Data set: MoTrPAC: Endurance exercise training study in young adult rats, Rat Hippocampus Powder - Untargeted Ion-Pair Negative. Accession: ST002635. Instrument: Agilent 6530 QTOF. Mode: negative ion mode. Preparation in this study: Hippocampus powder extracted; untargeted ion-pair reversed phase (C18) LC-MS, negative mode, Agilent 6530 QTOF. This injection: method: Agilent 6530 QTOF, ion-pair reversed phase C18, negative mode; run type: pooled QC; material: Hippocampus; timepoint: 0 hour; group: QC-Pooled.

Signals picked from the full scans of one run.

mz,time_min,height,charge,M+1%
443.036,3.54,2.8e3,-,-
425.063,3.54,2.6e3,-,-
633.124,3.54,2.3e3,-,-
134.895,3.54,2.0e3,-,-
507.064,3.54,1.7e3,-,-
349.077,3.54,1.7e3,-,-
465.018,3.54,1.1e3,-,-
588.067,3.55,3.3e3,1,61
847.198,3.55,2.6e3,-,-
440.028,3.55,2.3e3,1,46
591.073,3.55,2.1e3,-,-
825.217,3.55,1.9e3,1,70
445.029,3.55,1.3e3,-,-
525.037,3.55,1.3e3,-,-
841.183,3.55,1.0e3,-,-
557.136,3.57,3.8e3,1,31
720.154,3.57,2.3e3,-,-
803.235,3.57,1.7e3,1,62
385.010,3.57,1.6e3,-,-
635.079,3.57,1.1e3,-,-
467.037,3.59,2.7e3,-,-
726.172,3.59,2.1e3,-,-
639.082,3.59,1.7e3,-,-
637.080,3.59,1.2e3,-,-
929.141,3.59,1.2e3,-,-
907.162,3.59,1.1e3,-,-
636.075,3.60,1.8e3,-,-
802.100,3.60,1.3e3,-,-
704.188,3.60,1.0e3,-,-
515.047,3.62,1.4e3,-,-
351.015,3.62,1.3e3,-,-
227.961,3.65,4.0e3,-,-
337.062,3.65,1.5e3,-,-
98.025,3.65,1.3e3,-,-
184.972,3.67,4.0e3,-,-
347.018,3.67,1.0e3,-,-
332.049,3.70,1.6e3,-,-
293.100,3.70,1.5e3,-,-
315.081,3.72,3.6e3,-,-
100.934,3.72,3.4e3,-,-
617.100,3.74,1.6e3,-,-
165.960,3.74,1.4e3,-,-
1067.047,3.75,1.7e3,-,-
247.972,3.75,1.0e3,-,-
346.011,3.77,2.3e3,-,-
216.962,3.79,2.3e3,-,-
349.019,3.79,2.0e3,-,-
133.923,3.80,1.8e3,-,-
181.976,3.82,1.7e3,-,-
243.977,3.82,1.4e3,-,-
202.982,3.82,1.4e3,-,-
478.099,3.84,1.5e3,-,-
353.029,3.89,1.7e3,-,-
515.046,3.92,1.8e3,-,-
678.064,3.92,1.4e3,-,-
716.017,3.97,9.7e2,-,-
700.045,4.00,1.1e3,-,-
906.030,4.00,9.7e2,1,88
715.010,4.02,9.9e2,-,-
1079.941,4.04,1.6e3,1,52
522.063,4.04,1.2e3,-,-
718.021,4.04,1.1e3,1,58
1108.999,4.04,9.9e2,1,43
429.138,4.05,1.8e3,-,-
966.001,4.05,9.8e2,-,-
216.854,4.09,1.1e3,-,-
158.939,4.12,4.1e3,1,17
940.003,4.12,1.3e3,-,-
117.929,4.12,1.2e3,-,-
102.976,4.14,1.9e3,-,-
199.851,4.14,1.4e3,-,-
415.122,4.20,1.6e3,-,-
698.212,4.20,1.2e3,-,-
586.106,4.22,9.7e2,-,-
643.984,4.24,1.1e3,-,-
436.053,4.27,4.1e3,-,-
100.933,4.27,3.0e3,-,-
320.988,4.27,2.4e3,-,-
318.986,4.27,1.8e3,-,-
442.068,4.27,1.2e3,-,-
113.926,4.27,1.1e3,-,-
125.966,4.29,3.9e3,1,13
317.980,4.29,1.9e3,-,-
622.002,4.29,1.8e3,1,39
88.041,4.29,1.6e3,-,-
144.976,4.29,1.5e3,-,-
133.924,4.29,1.1e3,-,-
639.974,4.29,1.0e3,-,-
130.930,4.30,1.2e3,-,-
636.967,4.32,1.1e3,-,-
97.931,4.32,1.1e3,-,-
322.984,4.34,1.0e3,-,-
303.014,4.37,1.4e3,-,-
498.172,4.44,2.2e3,1,32
480.946,4.45,9.9e2,-,-
1051.947,4.49,4.0e3,1,54
1122.958,4.49,2.5e3,1,29
1023.979,4.49,2.4e3,1,28
805.984,4.49,1.9e3,-,-
365.134,4.49,1.7e3,-,-
1053.030,4.49,1.5e3,-,-
216.853,4.49,1.4e3,-,-
1062.017,4.49,1.3e3,-,-
201.958,4.49,1.0e3,-,-
1035.931,4.49,1.0e3,-,-
1155.977,4.50,1.2e3,-,-
183.015,4.55,1.1e3,-,-
117.930,4.57,1.3e3,-,-
164.072,4.57,1.0e3,-,-
280.106,4.59,1.2e3,-,-
451.113,4.62,1.8e3,1,45
454.123,4.62,1.1e3,-,-
419.029,4.62,9.7e2,-,-
360.163,4.63,1.4e3,-,-
351.132,4.63,1.1e3,-,-
337.026,4.63,1.1e3,-,-
442.084,4.65,1.5e3,-,-
436.148,4.65,1.1e3,-,-
118.925,4.67,2.0e3,-,-
427.118,4.67,1.3e3,-,-
199.851,4.70,1.4e3,-,-
429.949,4.78,1.0e3,-,-
383.114,4.87,2.7e3,1,28
796.207,4.88,1.3e3,-,-
871.221,4.90,1.1e3,-,-
660.054,4.92,1.4e3,1,51
117.929,4.92,1.0e3,-,-
997.188,4.93,1.3e3,1,55
601.039,4.93,1.2e3,-,-
976.207,4.93,1.1e3,-,-
634.153,4.95,1.3e3,-,-
645.090,4.97,2.1e3,-,-
603.041,4.97,1.7e3,-,-
623.882,4.97,1.1e3,-,-
619.050,4.97,1.0e3,-,-
585.073,4.97,1.0e3,-,-
975.207,4.98,3.5e3,-,-
141.017,4.98,1.3e3,-,-
627.018,4.98,1.1e3,-,-
569.104,5.00,3.7e3,1,34
130.944,5.00,2.5e3,-,-
234.976,5.00,1.1e3,-,-
766.195,5.00,9.8e2,-,-
657.946,5.02,9.7e2,-,-
427.083,5.08,1.0e3,-,-
102.976,5.10,2.0e3,-,-
762.213,5.13,1.7e3,-,-
426.084,5.13,1.5e3,-,-
529.925,5.13,1.4e3,-,-
134.895,5.13,1.3e3,-,-
425.081,5.15,2.8e3,-,-
217.004,5.15,1.4e3,-,-
274.105,5.15,1.1e3,-,-
447.922,5.15,1.1e3,-,-
511.953,5.23,1.2e3,-,-
234.975,5.23,1.1e3,-,-
558.990,5.23,9.8e2,-,-
365.920,5.27,1.6e3,-,-
579.969,5.27,1.3e3,1,56
891.113,5.28,3.5e3,1,41
543.021,5.28,1.6e3,-,-
913.094,5.28,1.3e3,-,-
966.001,5.28,1.0e3,1,38
544.978,5.30,2.7e3,1,42
779.120,5.30,2.5e3,-,-
467.035,5.30,2.2e3,-,-
944.023,5.30,1.2e3,1,60
333.059,5.32,3.4e3,-,-
432.982,5.32,1.4e3,-,-
135.030,5.33,4.2e3,-,-
603.071,5.35,2.2e3,-,-
335.979,5.35,1.7e3,-,-
463.024,5.37,3.1e3,-,-
293.049,5.37,2.0e3,-,-
634.002,5.37,2.0e3,-,-
621.042,5.37,1.2e3,-,-
619.041,5.37,9.8e2,-,-
1056.031,5.38,3.5e3,-,-
241.013,5.38,2.0e3,-,-
483.031,5.38,1.9e3,-,-
481.998,5.38,1.8e3,-,-
326.987,5.38,1.7e3,-,-
465.020,5.38,1.4e3,-,-
687.072,5.38,1.3e3,-,-
709.051,5.38,1.2e3,-,-
399.031,5.38,1.2e3,-,-
461.023,5.40,1.2e3,-,-
431.057,5.47,3.4e3,-,-
515.057,5.47,2.1e3,-,-
721.069,5.47,1.6e3,-,-
541.117,5.47,1.1e3,-,-
993.144,5.48,2.5e3,1,28
719.099,5.48,2.3e3,-,-
1170.067,5.48,1.6e3,1,93
668.991,5.48,1.3e3,-,-
811.084,5.48,1.3e3,-,-
372.963,5.50,4.2e3,1,16
875.047,5.50,3.7e3,-,-
874.040,5.50,3.6e3,-,-
865.093,5.50,2.9e3,1,20
